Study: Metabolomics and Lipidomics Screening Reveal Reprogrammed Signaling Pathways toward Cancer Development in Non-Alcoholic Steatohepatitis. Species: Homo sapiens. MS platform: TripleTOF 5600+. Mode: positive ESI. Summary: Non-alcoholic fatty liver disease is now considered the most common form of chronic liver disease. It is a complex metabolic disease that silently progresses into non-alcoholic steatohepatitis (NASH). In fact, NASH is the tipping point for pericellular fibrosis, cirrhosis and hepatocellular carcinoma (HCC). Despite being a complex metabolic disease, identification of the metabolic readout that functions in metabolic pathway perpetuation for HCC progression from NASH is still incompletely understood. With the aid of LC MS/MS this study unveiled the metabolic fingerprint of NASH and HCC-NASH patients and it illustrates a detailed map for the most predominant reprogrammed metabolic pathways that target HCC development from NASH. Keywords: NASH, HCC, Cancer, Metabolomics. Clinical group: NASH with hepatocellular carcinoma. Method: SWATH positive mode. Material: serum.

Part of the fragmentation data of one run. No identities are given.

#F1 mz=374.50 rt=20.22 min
10–40 %	133.1013, 199.9260, 325.2617, 333.2796, 343.2614, 345.2805, 349.2792, 351.3033, 353.2661, 357.2736, 359.1940, 360.3637, 361.2761, 363.3020, 365.1697, 367.3121, 371.3058
> 40 %	149.0230, 331.2647, 355.2634, 366.2916, 369.3163

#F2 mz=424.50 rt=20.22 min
10–40 %	223.1683, 329.2780, 331.2644, 347.2972, 369.3126, 387.3246, 391.2977, 393.2989, 409.3132, 411.3268, 415.2769, 417.3047, 419.3211
> 40 %	355.2663, 357.2794, 373.2726, 375.2876, 385.3136, 389.3418, 403.3352, 413.3369, 421.3264

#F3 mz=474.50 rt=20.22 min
10–40 %	279.2314, 389.3387, 401.3331, 403.3486, 405.3355, 413.3383, 427.3180, 430.3372, 445.3305, 450.3652, 461.3239, 463.3423, 466.3515, 467.3616, 468.3855
> 40 %	411.3235, 429.3352, 431.3518, 447.3476, 448.3496, 449.3586, 465.3559

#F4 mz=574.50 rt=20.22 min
10–40 %	371.2258, 533.3826, 550.6278, 552.4009, 553.3397, 558.3773, 559.4715, 560.3923, 562.3267, 567.3010, 569.3260
> 40 %	517.3774, 519.4034, 551.3788, 555.3587, 556.4393, 557.4508, 559.3914, 561.4045, 563.3310, 571.3379, 572.3446

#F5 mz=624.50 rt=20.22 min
10–40 %	184.0749, 356.0728, 601.4542, 603.3857, 605.3929, 606.4526, 607.4440, 611.3920, 614.4644, 615.3607, 616.1749, 617.4647, 619.3839, 622.4017
> 40 %	355.0704, 540.4529, 600.4684, 609.4681, 610.1805, 611.1833, 612.1825, 621.3956

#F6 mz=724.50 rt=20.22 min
10–40 %	628.4955, 654.4247, 702.5299, 704.5533, 705.5239, 706.5461, 708.3788, 708.4722, 710.4497, 712.4693, 714.4857, 715.3996, 715.4865, 716.5164, 717.5237, 718.5446, 722.5116
> 40 %	184.0723, 703.5619, 709.4494, 711.4703, 713.4946

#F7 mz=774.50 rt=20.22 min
≤ 10 %	185.0745, 672.5233, 752.5131, 758.2109, 761.5817, 765.5348, 766.5618, 767.3328, 768.5278, 770.5815, 771.5029, 772.5229
10–40 %	753.4662, 754.4973, 756.5419, 757.5583, 759.5622, 760.5566, 767.5202, 770.5137
> 40 %	184.0715, 758.5675

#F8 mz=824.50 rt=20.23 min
≤ 10 %	800.5686, 803.5282, 809.5709, 811.4114, 813.5379, 816.5720
10–40 %	184.0738, 761.4552, 804.5502, 805.5512, 808.5765, 811.5303, 812.5392, 814.5606, 815.5721, 818.5153, 819.5495, 822.5277
> 40 %	806.5717, 807.5724, 820.5251, 821.5314

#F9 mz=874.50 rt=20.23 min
10–40 %	850.5143, 855.6185, 859.5274
> 40 %	603.5316, 604.5334, 837.4513, 852.5132, 852.5882, 854.5681, 855.5500, 856.5599, 860.5392, 861.5441, 862.5912, 864.6345, 865.5024, 866.5231, 868.5395, 869.5383, 870.5311, 871.5347, 872.5338

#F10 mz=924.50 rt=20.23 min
> 40 %	487.3380, 503.3191, 509.3367, 529.3630, 530.2915, 627.5388, 628.5353, 886.2137, 902.9487, 903.5383, 904.5936, 906.6829, 906.7911, 907.2681, 908.5646, 910.5784, 913.5714, 914.6165, 919.5619, 920.7260, 921.4733, 922.0263

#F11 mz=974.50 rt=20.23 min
10–40 %	504.3196, 956.5716, 971.6656
> 40 %	489.3391, 503.3102, 505.3474, 507.3700, 519.3041, 525.2939, 529.3492, 546.3384, 548.3455, 713.5154, 942.1444, 952.6346, 954.6160, 956.1053, 957.5045, 959.4260, 959.5922, 961.4645, 972.6113

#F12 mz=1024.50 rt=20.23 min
> 40 %	503.3194, 541.2565, 545.3246, 547.3431, 548.3533, 561.2954, 567.2953, 575.3807, 1000.5633, 1003.6491, 1004.6332, 1005.6411, 1007.6175, 1009.6626, 1010.7183, 1012.6811, 1013.5589, 1016.6007, 1016.6986, 1017.6390, 1018.6689, 1022.6919

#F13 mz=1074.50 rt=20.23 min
> 40 %	541.2640, 546.3420, 562.2953, 1050.6389, 1051.5330, 1053.4380, 1053.6335, 1053.7273, 1054.5356, 1054.7699, 1055.6885, 1057.8871, 1058.6940, 1059.7031, 1060.5652, 1062.2710, 1063.4088, 1063.7311, 1065.6237, 1068.7668, 1069.7366, 1072.6152

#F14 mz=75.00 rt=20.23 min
≤ 10 %	53.0387, 57.0559, 60.0481, 60.0817, 65.0355, 70.0636
10–40 %	53.0013, 61.0303, 69.0416, 72.0801
> 40 %	59.0480

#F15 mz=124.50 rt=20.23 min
≤ 10 %	61.0283, 70.0668, 79.0537, 92.0517, 93.0547, 106.0654
10–40 %	56.0494, 59.0722, 72.0802, 73.0647, 91.0540, 93.0344, 107.0740, 108.0832, 114.0931, 119.0847, 121.0287, 122.0967
> 40 %	58.0649, 59.0491, 65.0387, 118.0863

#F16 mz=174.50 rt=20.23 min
≤ 10 %	89.0604, 149.1157, 150.0309, 157.0804, 159.1579
10–40 %	73.0652, 91.0542, 93.0658, 102.0918, 105.0670, 121.0295, 135.0426, 135.1086, 145.1003, 152.1415, 158.1013, 161.1038, 162.1118, 163.0378, 170.0953
> 40 %	149.0216, 158.1534

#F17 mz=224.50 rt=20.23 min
10–40 %	81.0686, 93.0682, 121.0260, 137.0949, 140.9993, 145.0995, 150.0253, 159.0647, 173.0815, 175.1474, 177.0518, 177.1236, 203.1366, 206.1601, 207.1696, 217.1034, 217.1740, 219.1754, 222.1694
> 40 %	149.0206, 205.1555, 220.1803

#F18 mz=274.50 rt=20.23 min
≤ 10 %	150.0272, 205.0854, 256.2980, 271.2841
10–40 %	270.2785
> 40 %	149.0233

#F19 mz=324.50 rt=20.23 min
10–40 %	95.0851, 106.0857, 121.0994, 147.0814, 197.9291, 263.2396, 277.2144, 279.2321, 282.2496, 283.2660, 285.2260, 299.2595, 301.1443, 304.2982, 309.2425, 312.3439, 315.1194, 317.1192, 319.2248, 322.2466
> 40 %	281.2493, 321.2412

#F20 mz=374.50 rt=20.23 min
10–40 %	163.0739, 195.1266, 199.9250, 217.1923, 315.2640, 321.2569, 343.2536, 349.2681, 355.2583, 361.2204, 361.2743, 363.3069, 369.3170, 370.3241, 371.3036
> 40 %	149.0224, 331.2630, 333.2765, 345.2794, 351.2936, 357.2805, 366.2960

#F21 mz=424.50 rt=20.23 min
10–40 %	369.3087, 401.3167, 410.3234, 417.3070
> 40 %	133.0931, 279.2278, 355.2627, 357.2753, 373.2732, 375.2868, 385.3062, 387.3234, 389.3383, 391.2871, 393.2953, 403.3366, 409.3185, 411.3250, 413.3343, 414.3401, 415.2810, 421.3300

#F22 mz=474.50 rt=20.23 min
10–40 %	279.2302, 283.1753, 389.3381, 403.3416, 405.3422, 413.3347, 430.3349, 432.3514, 448.3492, 450.3635, 461.3226, 467.3676, 468.3801
> 40 %	411.3243, 429.3351, 431.3463, 445.3292, 447.3444, 449.3570, 463.3376, 465.3545, 466.3518

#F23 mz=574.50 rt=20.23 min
10–40 %	301.1566, 519.4069, 550.6295, 561.3141, 564.3406, 565.3381, 569.3205
> 40 %	371.2267, 551.3837, 552.4028, 555.3555, 556.4413, 557.3765, 557.4510, 559.3964, 560.3959, 561.3951, 562.3390, 563.3322, 567.3434, 571.3420, 572.3442

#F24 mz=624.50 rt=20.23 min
10–40 %	184.0723, 601.3854, 601.4644, 605.4355, 606.4399, 607.3538, 607.4414, 613.3178, 615.3480
> 40 %	355.0689, 600.4657, 603.4070, 605.3763, 609.4576, 610.1844, 611.1783, 612.1859, 617.3866, 617.4586, 619.4007, 621.4022, 622.4020

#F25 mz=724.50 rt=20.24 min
10–40 %	628.4940, 652.4142, 654.4241, 701.3861, 701.5562, 703.5513, 704.5682, 705.4189, 706.5549, 710.4473, 712.4939, 713.4073, 714.4865, 715.5005, 718.4015, 721.4698, 722.5109
> 40 %	184.0715, 709.4422, 711.4790, 713.4905, 716.5245

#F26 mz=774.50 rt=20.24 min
≤ 10 %	185.0739, 672.5289, 733.5205, 751.4426, 755.4814, 760.2175, 761.5683, 767.5298, 768.5471, 769.4754, 770.4999, 771.5071, 772.5218
10–40 %	753.4778, 754.5020, 756.5430, 757.5518, 759.2136, 759.5665, 760.5580
> 40 %	184.0716, 758.5630

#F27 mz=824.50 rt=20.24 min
≤ 10 %	762.4552, 803.5117, 809.5889, 810.5552, 811.3553, 813.5457, 819.5239
10–40 %	184.0736, 761.4529, 805.5565, 808.5735, 811.5139, 812.5429, 814.5571, 816.5583, 818.5070, 822.5327
> 40 %	804.5502, 806.5667, 807.5729, 820.5197, 821.5297

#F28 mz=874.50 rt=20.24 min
> 40 %	851.5486, 852.5253, 853.4491, 854.5739, 855.4988, 855.5792, 856.5601, 856.6221, 857.4934, 859.5627, 862.5494, 862.6321, 864.4661, 865.6772, 866.5222, 867.5237, 868.5101, 868.5936, 869.5698, 870.5316, 870.6210, 871.5403

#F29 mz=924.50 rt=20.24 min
> 40 %	298.3496, 487.3227, 503.3081, 510.3183, 627.5504, 628.5449, 901.5278, 904.6447, 905.5325, 905.6554, 906.2496, 906.6490, 906.7225, 907.2761, 907.6555, 909.5639, 911.5028, 912.4240, 917.5599, 920.2885, 920.5615, 922.6348

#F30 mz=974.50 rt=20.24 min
> 40 %	487.3341, 502.3095, 503.3070, 505.3296, 507.3627, 509.3172, 523.3499, 525.2997, 526.2796, 527.3059, 529.3203, 530.3365, 541.2513, 545.3095, 548.3359, 561.2679, 951.6110, 952.5840, 953.6144, 959.5749, 968.8372, 970.5337

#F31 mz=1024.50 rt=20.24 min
> 40 %	525.3101, 539.2598, 541.2757, 546.3313, 548.3480, 561.2966, 563.2250, 1002.6507, 1003.9538, 1004.6478, 1005.5106, 1006.6783, 1007.6426, 1009.5026, 1011.4992, 1012.7191, 1014.6182, 1015.6939, 1018.7203, 1019.5731, 1021.6619, 1022.5544

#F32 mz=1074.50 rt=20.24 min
10–40 %	591.3864, 1065.4222
> 40 %	583.2666, 637.2437, 1050.6631, 1054.5386, 1056.1608, 1056.6230, 1057.7070, 1061.6033, 1062.5400, 1062.6270, 1063.7456, 1064.5667, 1065.5879, 1066.6541, 1067.4913, 1069.5056, 1069.6522, 1070.6017, 1070.7288, 1072.7965

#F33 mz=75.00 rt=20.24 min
≤ 10 %	53.0385, 60.0460, 60.0802, 70.0654
10–40 %	53.0019, 61.0284, 69.0457
> 40 %	59.0496

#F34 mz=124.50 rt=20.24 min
≤ 10 %	108.0694
10–40 %	55.0538, 59.0723, 60.0485, 72.0799, 73.0644, 77.0384, 79.0528, 91.0522, 93.0574, 100.0741, 106.0677, 114.0926, 115.0534, 119.0849, 121.0274, 121.0800, 122.0932
> 40 %	58.0648, 59.0486, 65.0381, 118.0858

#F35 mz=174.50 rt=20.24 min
≤ 10 %	55.0522, 89.0622, 91.0512, 95.0824, 117.0595, 132.0802, 145.0972, 152.0615, 152.1413
10–40 %	73.0639, 102.0900, 121.0282, 135.0420, 135.0993, 149.0217, 150.0226, 158.0915, 159.1591, 162.1114, 163.0396, 170.0928
> 40 %	158.1528

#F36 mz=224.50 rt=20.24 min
10–40 %	57.0677, 115.0520, 119.0833, 121.0974, 129.0680, 133.0979, 135.1143, 137.0921, 145.0990, 158.0256, 159.0631, 177.0509, 177.1250, 178.1255, 203.1455, 206.1580, 207.1601, 214.0917, 217.1024, 220.1794
> 40 %	149.0220, 205.1561

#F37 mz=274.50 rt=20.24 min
≤ 10 %	121.0268, 205.0855, 256.2968, 271.2800
10–40 %	150.0271, 270.2795
> 40 %	149.0233

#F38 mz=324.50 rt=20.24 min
10–40 %	81.0702, 133.1009, 147.0816, 187.1131, 197.9296, 263.2376, 277.2177, 282.2533, 283.2670, 299.2591, 301.1399, 304.3033, 305.3009, 308.2533, 309.2487, 317.1187, 318.1170, 319.2250, 319.2985
> 40 %	106.0860, 281.2489, 321.2426

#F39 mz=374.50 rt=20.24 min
10–40 %	195.1230, 319.2725, 341.2611, 343.2645, 345.2772, 347.2947, 353.2776, 355.2679, 358.2860, 361.2774, 367.2971, 368.3108
> 40 %	149.0237, 331.2648, 333.2771, 349.2725, 351.3018, 357.2822, 363.2704, 366.3027, 369.3130, 371.2984

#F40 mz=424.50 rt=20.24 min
10–40 %	133.0936, 223.1681, 355.2629, 373.2778, 391.2871, 417.2951
> 40 %	239.1484, 331.2613, 357.2761, 369.3090, 375.2943, 385.3079, 387.3216, 389.3427, 393.2979, 401.3167, 403.3329, 405.3525, 411.3247, 413.3391, 415.2824, 421.3330

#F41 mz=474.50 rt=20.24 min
10–40 %	279.2323, 283.1764, 401.3399, 403.3546, 411.3285, 413.3392, 427.3211, 430.3413, 445.3308, 448.3493, 449.3611, 450.3609, 459.3030, 461.3224, 463.3434, 466.3508, 467.3707, 468.3835
> 40 %	429.3357, 431.3504, 447.3477, 465.3561

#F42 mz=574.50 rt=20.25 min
10–40 %	301.1523, 371.2259, 521.4113, 553.4058, 559.4650, 561.2964, 569.4261, 572.3314
> 40 %	519.4011, 550.6245, 551.3742, 552.3907, 555.3538, 556.4384, 557.3735, 557.4471, 559.3966, 561.4019, 563.3328, 567.3408, 569.3182, 571.3386

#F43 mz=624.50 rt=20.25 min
10–40 %	540.4404, 600.4680, 605.4401, 607.4437, 617.4556, 619.3897, 620.4023
> 40 %	184.0705, 355.0648, 601.3981, 603.4127, 605.3649, 607.3626, 609.4695, 610.1858, 611.1843, 612.1812, 613.3103, 615.4392, 617.3873, 621.3989, 622.3915

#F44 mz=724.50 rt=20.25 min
10–40 %	628.4998, 629.4987, 652.4056, 654.4212, 699.4904, 701.3781, 701.5503, 702.5260, 703.5676, 705.5513, 706.5359, 712.4855, 715.5131, 716.5166, 717.5428, 722.5034
> 40 %	184.0732, 709.4503, 710.4413, 711.4702, 713.4974, 714.4996

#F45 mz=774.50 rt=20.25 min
≤ 10 %	752.4819, 758.2355, 759.2195, 767.4868, 768.4893, 769.5349, 771.5251, 772.5272
10–40 %	185.0769, 751.4498, 753.4795, 754.4685, 755.4930, 756.5591, 757.5601, 758.5719, 759.5692, 760.5701, 761.5782, 766.5634, 770.5088
> 40 %	184.0739

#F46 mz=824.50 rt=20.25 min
≤ 10 %	809.4938, 809.5831, 813.4888, 813.5721
10–40 %	761.4515, 802.5524, 803.5458, 805.5536, 808.5787, 810.5682, 811.5297, 812.5422, 814.5519, 818.5156, 819.5152, 822.5228
> 40 %	184.0739, 804.5478, 806.5700, 807.5724, 820.5281, 821.5280

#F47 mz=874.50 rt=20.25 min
> 40 %	577.5231, 579.5323, 603.5314, 604.5334, 820.5339, 851.4532, 852.6019, 852.7803, 853.4943, 853.7712, 854.5371, 855.4009, 855.5435, 858.5028, 859.4969, 861.4808, 866.4911, 867.4001, 867.4993, 869.5270, 870.5501, 871.5071

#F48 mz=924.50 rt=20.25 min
10–40 %	908.2579, 908.5941, 912.3929, 917.6271
> 40 %	487.3381, 503.3051, 505.3408, 627.5328, 628.5370, 901.4887, 902.0335, 902.9423, 906.5714, 906.6820, 909.2852, 910.5720, 912.6190, 913.5496, 917.5291, 917.7822, 919.5326, 922.0026

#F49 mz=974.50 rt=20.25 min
> 40 %	487.3411, 503.3158, 507.3614, 517.2897, 523.3405, 525.2558, 526.3158, 531.3599, 541.2607, 545.3155, 953.4932, 953.5872, 954.6427, 955.5789, 957.6138, 960.6680, 961.5943, 962.6459, 963.6193, 964.6177, 965.6389, 968.5912

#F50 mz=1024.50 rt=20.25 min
> 40 %	523.3384, 541.2759, 543.2791, 544.3010, 547.3450, 548.3390, 550.3749, 561.2987, 569.3200, 1001.6073, 1006.6511, 1008.6052, 1009.6456, 1010.3942, 1010.7191, 1011.6363, 1013.5860, 1014.5963, 1015.6456, 1019.5974, 1020.6224, 1022.6973

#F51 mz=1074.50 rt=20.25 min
> 40 %	613.3300, 1050.6610, 1052.5624, 1052.6794, 1053.6550, 1054.3204, 1054.5405, 1054.7332, 1055.6582, 1057.5082, 1057.6561, 1061.5366, 1061.8817, 1062.7052, 1063.5902, 1064.5994, 1065.5573, 1066.3707, 1067.7960, 1068.6742, 1071.6803, 1072.5942

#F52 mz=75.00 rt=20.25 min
≤ 10 %	56.0484, 58.8797, 60.0470, 60.0810
10–40 %	53.0005, 61.0264, 69.0429
> 40 %	59.0474

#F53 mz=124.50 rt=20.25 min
10–40 %	58.0286, 59.0707, 65.0381, 70.0641, 72.0802, 73.0637, 77.0368, 91.0519, 92.0537, 93.0580, 100.0717, 108.0796, 109.0747, 114.0909, 115.0557, 119.0891, 121.0265, 121.0891, 122.0953
> 40 %	58.0643, 59.0484, 118.0851

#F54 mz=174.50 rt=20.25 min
≤ 10 %	115.0553, 128.0589, 147.0752, 149.1181, 170.1006, 171.1465
10–40 %	73.0650, 91.0547, 102.0917, 120.0816, 135.0447, 135.1064, 151.1192, 152.1430, 156.0836, 158.0998, 159.1585, 162.1122, 163.0414, 163.1263
> 40 %	149.0237, 158.1547

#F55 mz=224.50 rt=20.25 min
10–40 %	57.0706, 93.0726, 95.0846, 107.0851, 121.1018, 129.0699, 133.1015, 145.1012, 155.0715, 159.0644, 177.0556, 203.0640, 206.1585, 211.1659, 212.1549, 214.0907, 217.1083, 219.1782, 220.1822, 221.1917
> 40 %	149.0237, 205.1601

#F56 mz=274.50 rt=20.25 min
≤ 10 %	57.0699, 205.0849, 256.3005, 271.2834
10–40 %	150.0255, 270.2769
> 40 %	149.0227

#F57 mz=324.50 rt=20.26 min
10–40 %	106.0851, 112.8962, 121.0997, 123.1158, 147.0793, 161.1310, 197.9297, 263.2342, 282.2485, 283.2639, 287.2377, 293.2492, 299.2544, 303.2254, 304.2974, 305.2447, 307.2554, 311.2003, 314.2553, 317.1105
> 40 %	281.2451, 321.2404

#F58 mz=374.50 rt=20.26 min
10–40 %	163.0764, 199.9258, 345.2776, 355.0807, 355.2600
> 40 %	133.0964, 149.0211, 195.1225, 315.2676, 331.2609, 333.2736, 343.2605, 347.2788, 349.2715, 351.2894, 357.2709, 358.2839, 361.2694, 363.2864, 366.2938, 367.2976, 369.3098

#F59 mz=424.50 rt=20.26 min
10–40 %	347.2963, 355.2690, 387.3258, 391.2954, 393.3025, 414.3397, 422.3305
> 40 %	133.0928, 239.1482, 331.2628, 357.2787, 375.2920, 385.3082, 389.3398, 401.3228, 403.3412, 405.3448, 411.3180, 413.3393, 415.2838, 419.3181, 421.3295

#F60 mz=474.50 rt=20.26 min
10–40 %	283.1768, 403.3421, 405.3397, 412.3289, 413.3416, 430.3411, 433.3372, 445.3330, 448.3514, 459.3051, 461.3259, 466.3517, 467.3737, 468.3889, 471.3374
> 40 %	411.3271, 429.3374, 431.3501, 447.3487, 449.3617, 463.3423, 465.3594
